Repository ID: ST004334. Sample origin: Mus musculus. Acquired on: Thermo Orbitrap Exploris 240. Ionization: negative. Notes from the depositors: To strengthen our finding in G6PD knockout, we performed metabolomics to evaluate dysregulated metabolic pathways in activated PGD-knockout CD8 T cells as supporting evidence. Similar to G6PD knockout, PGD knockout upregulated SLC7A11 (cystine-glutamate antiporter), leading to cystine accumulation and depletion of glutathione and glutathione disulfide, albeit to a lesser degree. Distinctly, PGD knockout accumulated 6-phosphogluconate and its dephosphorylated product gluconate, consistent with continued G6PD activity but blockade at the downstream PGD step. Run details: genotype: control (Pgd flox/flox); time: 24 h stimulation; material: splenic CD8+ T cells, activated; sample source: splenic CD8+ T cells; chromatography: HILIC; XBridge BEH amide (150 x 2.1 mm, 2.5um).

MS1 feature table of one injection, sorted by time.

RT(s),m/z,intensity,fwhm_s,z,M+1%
791,89.023,2.7e4,5,-,-
792,300.082,1.7e5,8,1,9
792,219.563,1.3e5,7,2,18
792,167.044,7.7e4,12,-,-
792,335.003,7.6e4,8,-,-
792,323.048,4.6e4,5,-,-
792,299.097,4.4e4,7,-,-
792,186.038,4.2e4,11,-,-
792,72.009,3.9e4,11,-,-
792,563.124,3.8e4,7,-,-
794,88.040,4.2e5,19,1,2
794,334.019,1.4e5,8,1,7
794,320.004,1.3e5,10,1,7
794,114.020,8.4e4,12,-,-
794,286.066,5.2e4,8,-,-
794,309.032,4.5e4,6,-,-
794,262.982,4.1e4,7,-,-
794,201.099,3.7e4,8,-,-
794,336.051,3.5e4,9,-,-
794,322.063,3.1e4,7,-,-
794,160.061,2.6e4,8,-,-
795,283.264,5.3e5,6,1,16
795,320.988,5.2e5,11,1,9
795,287.050,4.7e5,7,1,8
795,292.993,1.4e5,8,1,8
795,116.072,1.2e5,12,-,-
795,214.033,8.3e4,10,-,-
795,231.956,8.0e4,6,-,-
795,342.968,5.7e4,7,-,-
795,124.040,5.6e4,6,-,-
795,265.068,5.2e4,7,-,-
795,248.969,5.0e4,14,-,-
795,240.871,3.4e4,12,-,-
795,243.099,2.8e4,7,-,-
795,437.098,2.7e4,8,-,-
796,337.035,9.5e4,10,1,12
796,143.976,8.0e4,7,-,-
796,343.068,7.9e4,7,-,-
796,424.048,6.2e4,8,-,-
796,203.067,4.9e4,7,-,-
